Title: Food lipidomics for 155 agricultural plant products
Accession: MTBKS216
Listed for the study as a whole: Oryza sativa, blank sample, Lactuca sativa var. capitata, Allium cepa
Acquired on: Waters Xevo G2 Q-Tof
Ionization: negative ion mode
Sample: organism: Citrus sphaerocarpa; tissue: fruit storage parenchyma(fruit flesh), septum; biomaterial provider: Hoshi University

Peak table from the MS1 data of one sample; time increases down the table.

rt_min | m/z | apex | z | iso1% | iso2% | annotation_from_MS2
5.01 | 1288.769 | 8.5e2 | 1 | 26 | - |
5.02 | 557.457 | 2.4e3 | - | - | - |
5.02 | 531.446 | 6.4e2 | - | - | - |
5.03 | 682.592 | 7.3e2 | 1 | 45 | 17 |
5.03 | 892.655 | 7.6e2 | - | - | - |
5.05 | 100.933 | 1.3e3 | - | - | - |
5.05 | 828.658 | 9.5e2 | - | - | - |
5.05 | 864.629 | 1.1e3 | - | - | - |
5.05 | 874.664 | 2.0e3 | 1 | 66 | 26 |
5.05 | 891.650 | 7.8e2 | - | - | - |
5.07 | 696.470 | 7.1e2 | - | - | - |
5.08 | 178.843 | 1.7e3 | - | - | - |
5.08 | 770.572 | 1.8e3 | 1 | 34 | - |
5.08 | 529.425 | 3.3e3 | - | - | - |
5.08 | 503.410 | 1.4e3 | 1 | 27 | - |
5.08 | 158.975 | 1.1e3 | - | - | - |
5.09 | 796.588 | 3.2e3 | 1 | 57 | - |
5.09 | 695.467 | 1.7e3 | - | - | - |
5.09 | 842.594 | 1.1e3 | 1 | 38 | - |
5.11 | 530.430 | 1.4e3 | - | - | - |
5.12 | 158.976 | 1.1e3 | 1 | 18 | - |
5.13 | 672.466 | 8.2e2 | - | - | - |
5.15 | 610.562 | 1.2e3 | - | - | - |
5.15 | 626.552 | 6.7e2 | - | - | - |
5.15 | 672.476 | 1.0e3 | 1 | 58 | 34 |
5.15 | 869.606 | 6.4e2 | 1 | 66 | - |
5.16 | 697.479 | 1.4e3 | - | - | - |
5.17 | 609.560 | 3.3e3 | - | - | - |
5.17 | 868.608 | 1.5e3 | - | - | - |
5.18 | 856.605 | 1.7e3 | - | - | - |
5.19 | 699.604 | 6.5e2 | - | - | - |
5.20 | 652.588 | 7.0e2 | - | - | - |
5.20 | 672.468 | 1.0e3 | - | - | - |
5.20 | 715.587 | 7.6e2 | - | - | - |
5.20 | 869.605 | 7.2e2 | - | - | - |
5.20 | 699.495 | 6.2e2 | - | - | - |
5.21 | 698.482 | 6.2e2 | - | - | - |
5.21 | 696.472 | 6.1e2 | - | - | - |
5.22 | 698.597 | 9.7e2 | - | - | - |
5.23 | 856.611 | 1.7e3 | - | - | - |
5.23 | 697.473 | 7.2e2 | - | - | - |
5.25 | 517.434 | 7.1e2 | - | - | - |
5.25 | 133.014 | 8.0e2 | - | - | - |
5.25 | 844.600 | 6.1e2 | - | - | - |
5.26 | 742.617 | 1.3e3 | - | - | - |
5.26 | 796.591 | 1.0e3 | - | - | - |
5.26 | 672.472 | 9.9e2 | - | - | - |
5.26 | 797.583 | 7.9e2 | - | - | - |
5.26 | 856.601 | 2.2e3 | 1 | 58 | - |
5.27 | 732.592 | 1.4e3 | - | - | - |
5.28 | 888.679 | 7.4e3 | 1 | 51 | 21 | C49H94NO12-
5.28 | 696.617 | 2.7e3 | - | - | - |
5.28 | 940.638 | 7.4e2 | - | - | - |
5.29 | 759.614 | 1.9e3 | 1 | 49 | - |
5.29 | 1003.653 | 8.9e2 | 1 | 45 | 33 |
5.29 | 842.673 | 3.9e3 | 1 | 54 | 19 |
5.29 | 905.669 | 2.7e3 | 1 | 57 | - |
5.30 | 878.651 | 2.6e3 | 1 | 69 | 37 |
5.30 | 697.616 | 1.3e3 | - | - | - |
5.30 | 1003.664 | 8.3e2 | - | - | - |
5.32 | 180.842 | 1.3e3 | - | - | - |
5.32 | 517.426 | 1.6e3 | 1 | 42 | - |
5.32 | 784.588 | 8.7e2 | - | - | - |
5.35 | 672.470 | 8.0e2 | - | - | - |
5.35 | 700.491 | 7.8e2 | - | - | - |
5.36 | 879.637 | 7.2e2 | - | - | - |
5.36 | 180.839 | 7.2e2 | - | - | - |
5.37 | 178.841 | 2.0e3 | - | - | - |
5.38 | 673.473 | 7.4e2 | - | - | - |
5.39 | 180.842 | 7.6e2 | - | - | - |
5.40 | 192.023 | 6.0e2 | - | - | - |
5.40 | 862.654 | 1.0e3 | - | - | - |
5.40 | 700.609 | 6.1e2 | - | - | - |
5.40 | 872.679 | 2.5e3 | - | - | - |
5.42 | 889.677 | 6.9e2 | - | - | - |
5.42 | 669.450 | 6.6e2 | - | - | - |
5.43 | 873.682 | 1.1e3 | 1 | 35 | - |
5.43 | 697.479 | 9.4e2 | - | - | - |
5.43 | 133.016 | 7.4e2 | - | - | - |
5.43 | 870.625 | 2.9e3 | 1 | 60 | - |
5.43 | 858.609 | 6.4e2 | - | - | - |
5.45 | 729.599 | 1.1e3 | - | - | - |
5.45 | 744.639 | 9.9e2 | - | - | - |
5.45 | 826.576 | 7.4e2 | - | - | - |
5.45 | 890.678 | 7.1e2 | - | - | - |
5.45 | 702.584 | 6.1e2 | 1 | 69 | - |
5.45 | 698.631 | 1.4e3 | - | - | - |
5.46 | 734.604 | 1.1e3 | 1 | 29 | - |
5.46 | 713.618 | 6.8e2 | - | - | - |
5.46 | 180.839 | 6.2e2 | - | - | - |
5.47 | 761.633 | 8.9e2 | - | - | - |
5.47 | 133.011 | 6.7e2 | - | - | - |
5.48 | 858.620 | 6.4e2 | - | - | - |
5.50 | 559.472 | 7.9e2 | 1 | 48 | - |
5.50 | 892.673 | 9.7e2 | - | - | - |
5.50 | 855.632 | 7.3e2 | - | - | - |
5.51 | 902.694 | 2.3e3 | 1 | 70 | - |
5.51 | 710.631 | 1.4e3 | 1 | 47 | - |
5.51 | 756.637 | 9.9e2 | - | - | - |
5.51 | 180.842 | 9.1e2 | - | - | - |
